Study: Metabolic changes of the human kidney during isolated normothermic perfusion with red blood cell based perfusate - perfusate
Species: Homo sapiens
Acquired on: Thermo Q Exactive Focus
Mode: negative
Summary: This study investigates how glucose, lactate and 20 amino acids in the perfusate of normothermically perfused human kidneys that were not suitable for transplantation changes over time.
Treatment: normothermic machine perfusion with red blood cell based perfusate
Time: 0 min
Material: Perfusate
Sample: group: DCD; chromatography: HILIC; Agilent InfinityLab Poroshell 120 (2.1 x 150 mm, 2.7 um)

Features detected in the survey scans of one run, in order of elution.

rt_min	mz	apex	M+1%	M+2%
10.88	158.009	3.8e4	-	-
10.89	119.000	5.1e4	-	-
10.89	166.980	3.7e4	-	-
10.90	325.184	3.1e4	-	-
10.90	348.171	3.1e4	-	-
10.90	140.986	5.1e4	-	-
10.92	130.023	1.6e5	-	-
10.92	843.073	3.1e4	-	-
10.93	494.070	5.6e4	45	-
10.93	635.086	2.3e5	-	-
10.94	465.971	4.0e4	-	-
10.94	96.986	3.1e4	-	-
10.95	493.072	5.9e4	-	-
10.95	187.061	4.5e4	-	-
10.95	617.076	3.7e4	-	-
10.96	258.005	4.1e4	-	-
10.97	329.990	3.4e4	-	-
10.97	666.047	2.9e4	-	-
10.98	347.828	4.0e4	-	-
10.99	287.081	2.1e5	-	-
10.99	317.040	1.1e5	-	-
10.99	175.994	4.9e4	-	-
10.99	348.174	4.4e4	-	-
10.99	697.008	2.6e5	57	25
10.99	218.067	5.4e4	-	-
10.99	702.004	3.8e4	-	-
10.99	157.014	3.0e4	-	-
11.00	695.012	1.2e5	-	-
11.00	703.002	2.9e4	-	-
11.01	634.088	1.8e5	-	-
11.01	133.014	2.7e5	-	-
11.01	368.985	2.1e5	-	-
11.01	174.994	1.7e5	-	-
11.01	636.085	1.2e5	39	-
11.01	290.005	4.0e4	-	-
11.01	701.004	3.7e4	-	-
11.01	138.074	3.6e4	-	-
11.01	507.097	3.5e4	-	-
11.02	123.022	2.2e5	-	-
11.02	159.095	6.0e4	-	-
11.02	140.986	5.3e4	-	-
11.02	239.094	3.8e4	-	-
11.03	132.030	2.0e5	-	-
11.03	188.056	1.1e5	-	-
11.03	316.540	7.1e4	-	-
11.03	505.101	6.8e4	42	-
11.03	123.027	5.9e4	-	-
11.03	179.073	4.6e4	-	-
11.03	125.900	4.0e4	-	-
11.03	302.005	3.8e4	-	-
11.03	328.992	3.6e4	-	-
11.03	252.915	3.5e4	-	-
11.03	365.003	3.2e4	-	-
11.03	464.973	3.0e4	-	-
11.04	173.499	2.5e5	-	-
11.04	156.088	1.6e5	-	-
11.04	155.078	1.5e5	-	-
11.04	444.177	9.3e4	-	-
11.04	370.979	8.1e4	-	-
11.04	112.098	6.1e4	-	-
11.04	194.927	3.1e4	-	-
11.05	96.986	3.0e4	-	-
11.05	139.080	8.5e4	-	-
11.06	317.539	4.5e4	-	-
11.06	288.083	4.5e4	-	-
11.06	656.068	3.0e4	-	-
11.07	344.005	1.1e5	-	-
11.07	202.035	6.4e4	-	-
11.07	274.824	6.4e4	-	-
11.07	119.070	5.2e4	-	-
11.07	272.826	6.2e4	-	-
11.07	391.045	5.2e4	-	-
11.08	444.970	5.8e4	-	-
11.08	96.986	3.3e4	-	-
11.08	445.968	3.1e4	-	-
11.09	98.967	4.3e4	-	-
11.10	174.040	1.2e5	-	-
11.10	314.993	4.7e4	-	-
11.10	384.045	1.3e5	12	13
11.10	358.144	4.6e4	-	-
11.11	677.039	1.3e5	-	-
11.11	338.016	7.8e4	49	-
11.11	339.015	4.3e4	-	-
11.11	115.004	2.1e5	-	-
11.11	678.038	9.8e4	61	27
11.11	487.128	8.4e4	-	-
11.11	165.040	6.2e4	-	-
11.11	503.035	3.8e4	-	-
11.11	122.033	3.8e4	-	-
11.11	219.087	3.6e4	-	-
11.11	475.099	3.2e4	-	-
11.12	393.662	5.7e4	-	-
11.12	98.956	5.6e4	-	-
11.14	290.952	6.3e4	-	-
11.14	202.072	4.6e4	-	-
11.15	328.876	5.4e4	-	-
11.15	119.001	3.6e4	-	-
11.16	161.045	2.2e5	-	-
11.16	393.043	5.2e4	-	-
11.16	140.986	4.6e4	-	-
11.16	290.956	3.5e4	-	-
11.17	115.040	1.8e5	-	-
11.17	329.188	9.2e4	-	-
11.17	311.019	8.5e4	-	-
11.17	124.040	6.4e4	-	-
11.17	159.939	5.5e4	-	-
11.17	545.104	3.0e4	-	-
11.17	125.900	2.9e4	-	-
11.17	349.098	8.8e4	-	-
11.17	169.976	6.9e4	-	-
11.17	201.025	5.9e4	-	-
11.17	503.535	3.8e4	72	-
11.17	319.008	3.2e4	-	-
11.18	92.975	4.2e4	-	-
11.18	989.094	3.6e4	-	-
11.18	426.997	1.9e5	-	-
11.18	308.054	9.4e4	-	-
11.18	244.001	6.7e4	-	-
11.18	411.033	4.9e4	-	-
11.18	160.935	3.8e4	-	-
11.18	229.083	3.6e4	-	-
11.19	157.021	6.8e4	-	-
11.19	163.956	5.6e4	-	-
11.19	88.040	5.3e4	-	-
11.19	643.089	5.2e4	42	-
11.19	187.072	4.6e4	-	-
11.19	486.060	3.6e4	-	-
11.19	103.040	1.5e5	-	-
11.19	321.041	6.2e4	46	-
11.19	119.070	5.6e4	-	-
11.19	824.082	3.9e4	-	-
11.20	265.148	5.0e4	-	-
11.21	88.012	4.2e4	-	-
11.21	125.986	3.1e4	-	-
11.21	618.112	8.7e4	-	-
11.21	391.056	6.9e4	-	-
11.21	212.005	6.4e4	-	-
11.21	646.256	4.9e4	-	-
11.21	946.145	4.4e4	-	-
11.21	146.054	4.3e4	-	-
11.22	273.073	1.2e5	-	-
11.22	334.027	1.1e5	-	-
11.22	332.028	1.0e5	-	-
11.22	369.060	8.3e4	-	-
11.22	340.021	7.8e4	-	-
11.22	166.509	7.0e4	-	-
11.22	377.025	6.7e4	-	-
11.22	159.114	6.4e4	-	-
11.22	504.994	6.1e4	-	-
11.22	98.967	5.8e4	-	-
11.22	77.298	5.4e4	-	-
11.22	515.032	3.9e4	-	-
11.22	583.173	3.5e4	-	-
11.22	316.021	3.4e4	-	-
11.22	502.938	3.4e4	-	-
11.22	247.093	1.7e5	-	-
11.22	165.009	1.7e5	-	-
11.22	168.006	6.9e4	-	-
11.22	119.000	5.4e4	-	-
11.22	308.552	3.9e4	-	-
11.22	803.108	2.9e4	-	-
11.23	159.066	9.3e4	-	-
11.23	637.591	5.8e4	-	-
11.23	423.038	5.6e4	-	-
11.23	505.039	4.3e4	-	-
11.23	311.169	3.6e4	-	-
11.23	670.057	3.0e4	73	-
11.23	217.003	2.2e5	-	-
11.23	472.573	2.0e5	36	-
11.23	721.066	2.0e5	25	-
11.23	425.017	1.1e5	-	-
11.23	337.019	9.6e4	-	-
11.23	366.985	5.2e4	-	-
11.23	203.104	5.2e4	-	-
11.23	681.047	4.7e4	-	-
11.23	88.040	4.6e4	-	-
11.23	144.030	3.8e4	-	-
11.24	131.035	1.9e5	-	-
11.24	659.568	5.2e4	-	-
11.24	122.033	4.2e4	-	-
11.24	157.098	3.7e4	-	-
11.26	802.607	4.1e4	-	-
11.27	130.948	1.4e5	-	-
11.27	638.095	5.7e4	-	-
11.28	421.042	1.6e5	19	-
11.30	290.954	3.7e4	-	-
11.30	329.193	3.2e4	-	-
11.30	187.025	4.3e4	-	-
11.31	119.070	4.8e4	-	-
11.32	166.980	4.2e4	-	-
11.33	134.894	1.9e5	-	-
11.33	228.876	4.0e4	-	-
11.33	290.950	3.8e4	-	-
11.33	96.986	3.6e4	-	-
11.34	168.975	3.2e4	-	-
11.35	140.917	1.3e5	-	-
11.35	122.907	8.5e4	-	-
11.35	388.999	3.9e4	-	-
11.36	461.980	1.1e5	15	-
11.36	418.031	7.9e4	-	-
11.36	136.891	5.4e4	-	-
11.36	420.028	3.1e4	-	-
11.37	310.054	5.0e4	-	-
11.37	226.072	3.6e4	-	-
11.37	125.900	3.0e4	-	-
11.37	250.878	2.9e4	-	-
11.37	348.103	1.4e5	-	-
11.37	186.986	1.1e5	-	-
11.37	126.056	5.3e4	-	-
11.38	387.997	1.8e5	-	-
11.38	463.978	9.7e4	-	-
11.38	167.011	3.3e4	-	-
11.38	198.077	3.0e4	-	-
11.38	175.036	1.0e5	-	-
11.38	370.061	6.1e4	-	-
11.38	245.015	4.8e4	-	-
11.38	364.055	4.3e4	-	-
11.38	122.033	4.1e4	-	-
11.38	144.066	3.3e4	-	-
11.39	125.900	3.5e4	-	-
11.39	147.946	3.5e4	-	-
11.39	144.975	3.3e4	-	-
11.39	424.077	3.0e4	-	-
11.40	368.081	1.4e5	13	-
11.40	555.154	1.0e5	31	-
11.40	142.996	6.8e4	-	-
11.40	308.060	3.9e4	-	-
11.41	615.174	4.7e4	35	-
11.41	96.977	4.3e4	-	-
11.41	237.894	3.8e4	-	-
11.41	349.074	3.3e4	-	-
11.42	142.979	7.3e4	-	-
11.42	235.953	6.6e4	-	-
11.42	185.989	5.2e4	-	-
11.42	143.915	5.0e4	-	-
11.42	202.945	4.1e4	-	-
11.42	235.896	3.8e4	-	-
11.42	252.876	3.6e4	-	-
11.42	154.062	5.4e4	-	-
11.43	96.976	1.0e5	-	-
11.43	151.026	4.4e4	-	-
11.43	114.934	4.1e4	-	-
11.43	166.015	3.1e4	-	-
11.43	181.009	3.0e4	-	-
11.43	205.072	9.7e4	-	-
11.43	182.997	7.8e4	-	-
11.43	157.006	6.8e4	-	-
11.43	210.992	6.2e4	-	-
11.43	232.979	5.0e4	-	-
11.43	173.072	4.1e4	-	-
11.43	122.033	3.6e4	-	-
11.43	154.947	3.1e4	-	-
11.44	172.958	2.3e5	-	-
11.44	168.050	1.0e5	-	-
11.44	100.985	8.7e4	-	-
11.44	110.985	8.4e4	-	-
11.44	167.983	7.8e4	-	-
11.44	145.077	4.4e4	-	-
11.45	225.008	4.2e4	-	-
11.45	296.038	3.7e4	-	-
11.45	231.014	3.4e4	-	-
11.45	237.949	3.3e4	-	-
11.45	247.990	7.4e4	-	-
11.46	152.986	3.4e4	-	-
11.47	95.980	9.4e4	-	-
11.47	202.036	9.9e4	-	-
11.47	191.056	8.6e4	-	-
11.47	159.078	5.2e4	-	-
11.47	195.051	5.2e4	-	-
11.47	331.114	4.1e4	-	-
11.47	125.900	3.6e4	-	-
11.47	290.950	2.9e4	-	-
11.48	436.059	3.3e4	-	-
11.48	465.010	3.0e4	-	-
11.48	189.077	5.5e4	-	-
11.48	119.070	5.0e4	-	-
11.48	228.004	4.0e4	-	-
11.48	176.949	3.0e4	-	-
11.49	311.086	9.7e4	-	-
11.50	271.093	2.2e5	-	-
11.50	463.012	3.3e4	-	-
11.50	227.104	3.3e4	-	-
11.50	403.076	3.2e4	-	-
11.50	189.088	6.8e4	-	-
11.50	576.190	6.7e4	23	-
11.50	389.029	4.7e4	-	-
11.50	154.965	3.7e4	-	-
11.50	122.025	3.7e4	-	-
11.51	427.007	3.4e4	-	-
11.51	122.033	3.3e4	-	-
11.51	125.900	3.2e4	-	-
11.52	96.986	3.5e4	-	-
11.52	272.096	2.9e4	-	-
11.53	76.970	4.7e4	-	-
11.54	156.001	2.4e5	-	-
11.54	195.906	1.8e5	-	-
11.54	156.005	1.2e5	-	-
11.54	119.070	5.1e4	-	-
11.55	284.919	4.1e4	-	-
11.55	306.083	3.2e4	-	-
11.55	163.025	2.6e5	-	-
11.55	175.024	2.1e5	-	-
11.55	290.088	1.7e5	-	-
11.55	216.853	8.3e4	-	-
11.55	246.950	7.0e4	-	-
11.55	192.911	6.1e4	-	-
11.55	252.924	5.5e4	-	-
11.55	204.015	5.1e4	-	-
11.55	272.883	4.9e4	-	-
11.55	159.965	4.1e4	-	-
11.55	203.019	3.6e4	-	-
11.56	371.086	7.3e4	-	-
11.56	218.030	4.2e4	-	-
11.56	190.036	3.9e4	-	-
11.56	157.014	3.7e4	-	-
11.57	389.060	2.6e5	12	-
11.57	373.065	2.5e5	10	-
11.57	158.993	1.6e5	-	-
11.57	216.928	4.4e4	-	-
11.57	210.910	3.7e4	-	-
11.57	189.004	3.7e4	-	-
11.57	236.929	3.3e4	-	-
11.57	175.946	2.9e4	-	-
11.57	370.053	2.9e4	-	-
11.57	178.972	1.8e5	-	-
11.57	176.936	1.1e5	-	-
11.57	238.918	7.9e4	-	-
11.57	386.049	6.4e4	-	-
11.57	140.986	5.3e4	-	-
11.57	258.877	4.5e4	-	-
11.57	232.998	4.2e4	-	-
11.58	98.972	1.8e5	-	-
11.58	274.872	1.2e5	-	-
11.58	254.913	1.2e5	-	-
11.58	162.041	9.7e4	-	-
11.58	178.951	8.8e4	-	-
11.58	181.900	5.6e4	-	-
11.58	159.030	4.4e4	-	-
11.58	159.077	4.0e4	-	-
11.58	167.057	1.3e5	-	-
11.58	197.895	8.0e4	-	-
11.58	294.993	7.7e4	-	-
11.58	288.949	4.8e4	-	-
11.58	229.002	3.1e4	-	-
11.59	125.900	3.8e4	-	-
11.59	186.965	3.1e4	-	-
11.60	314.889	1.3e5	-	-
11.60	234.933	1.3e5	-	-
11.60	389.050	7.5e4	-	-
11.60	98.974	4.9e4	-	-
11.60	350.049	3.9e4	-	-
11.60	330.911	3.8e4	-	-
11.60	154.015	3.8e4	-	-
11.60	161.009	3.1e4	-	-
11.60	314.899	1.3e5	-	-
11.60	386.039	7.6e4	-	-
11.61	170.970	3.2e4	-	-
11.61	370.910	7.1e4	-	-
11.62	294.915	9.9e4	-	-
11.62	222.955	3.8e4	-	-
11.63	202.948	8.0e4	-	-
11.63	374.969	3.9e4	-	-
11.64	123.902	1.2e5	-	-
11.64	78.956	1.4e5	-	-
11.65	270.908	1.3e5	-	-
11.65	212.912	1.2e5	-	-
11.65	378.912	5.8e4	-	-
11.65	306.960	4.6e4	-	-
11.66	446.026	5.9e4	-	-
11.66	446.872	5.1e4	-	-
11.66	76.979	1.4e5	-	-
11.66	504.993	1.1e5	-	-
11.66	119.000	5.3e4	-	-
11.67	360.957	8.3e4	-	-
11.67	120.035	1.1e5	-	-
11.67	256.871	6.6e4	-	-
11.67	585.973	5.7e4	-	-
11.68	173.742	1.7e5	-	-
11.68	116.071	9.9e4	-	-
11.68	465.041	7.9e4	-	-
11.68	186.929	2.1e5	-	-
11.68	314.889	7.3e4	-	-
11.69	348.865	1.1e5	-	-
11.69	584.975	1.4e5	-	-
11.70	176.655	2.2e5	-	-
11.70	173.283	2.0e5	-	-
11.70	378.952	1.0e5	-	-
11.70	388.877	1.0e5	-	-
11.70	89.991	6.4e4	-	-
11.70	568.840	2.7e5	-	-
11.70	624.860	1.9e5	-	-
11.71	353.927	2.1e5	-	-
11.71	202.988	1.8e5	-	-
11.72	643.324	1.8e5	58	-
11.72	751.834	1.2e5	-	-
11.72	372.890	2.3e5	-	-
11.72	234.975	2.2e5	-	-
11.72	205.035	2.0e5	-	-
11.72	176.183	1.9e5	-	-
11.72	731.892	1.5e5	-	-
